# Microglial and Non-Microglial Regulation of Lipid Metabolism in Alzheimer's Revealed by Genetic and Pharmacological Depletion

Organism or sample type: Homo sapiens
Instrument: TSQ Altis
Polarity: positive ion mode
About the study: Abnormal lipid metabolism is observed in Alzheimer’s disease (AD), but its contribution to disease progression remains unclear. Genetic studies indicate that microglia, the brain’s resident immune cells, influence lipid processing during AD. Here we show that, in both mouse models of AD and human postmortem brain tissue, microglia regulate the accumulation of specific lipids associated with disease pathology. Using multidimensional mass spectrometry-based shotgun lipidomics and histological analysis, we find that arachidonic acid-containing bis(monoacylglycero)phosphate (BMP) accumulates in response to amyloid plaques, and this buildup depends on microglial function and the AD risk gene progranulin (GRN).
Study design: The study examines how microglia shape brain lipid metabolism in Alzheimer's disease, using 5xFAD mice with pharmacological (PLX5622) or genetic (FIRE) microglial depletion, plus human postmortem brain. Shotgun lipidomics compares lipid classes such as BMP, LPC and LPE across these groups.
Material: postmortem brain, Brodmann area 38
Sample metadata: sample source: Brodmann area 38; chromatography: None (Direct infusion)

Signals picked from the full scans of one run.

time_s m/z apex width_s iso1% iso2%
6 613.8 5.7e5 18 - -
6 704.8 4.9e5 14 - -
7 661.8 8.9e5 26 - -
7 658.8 5.2e5 13 - -
8 771.7 1.0e6 6 - -
8 778.6 7.9e5 17 - -
8 627.3 6.4e5 18 - -
8 603.1 5.9e5 9 - -
9 802.3 9.6e5 15 - -
9 743.6 5.6e5 9 - -
10 626.0 7.0e5 14 - -
10 710.9 6.9e5 21 - -
10 706.3 6.5e5 27 - -
10 601.6 4.9e5 17 - -
11 698.8 6.5e5 16 - -
11 624.8 5.6e5 14 - -
12 745.4 6.8e5 10 - -
13 588.9 9.0e5 6 - -
14 755.0 6.6e5 8 - -
14 640.7 5.2e5 12 - -
15 616.6 6.5e5 9 - -
15 676.7 5.2e5 20 - -
15 971.9 5.1e5 18 - -
16 669.9 1.0e6 29 - -
16 705.2 9.6e5 8 - -
16 772.1 5.1e5 8 - -
17 633.1 9.4e5 7 - -
17 666.4 7.1e5 39 - -
17 750.1 6.4e5 12 - -
17 677.2 5.5e5 16 - -
18 684.8 6.9e5 16 - -
18 630.0 6.4e5 16 - -
18 585.7 5.7e5 10 - -
18 808.3 5.4e5 6 - -
18 560.8 5.0e5 12 - -
19 729.8 6.5e5 16 - -
19 744.6 5.5e5 25 - -
20 576.8 6.3e5 8 - -
20 700.1 5.7e5 13 - -
21 752.9 1.2e6 17 - -
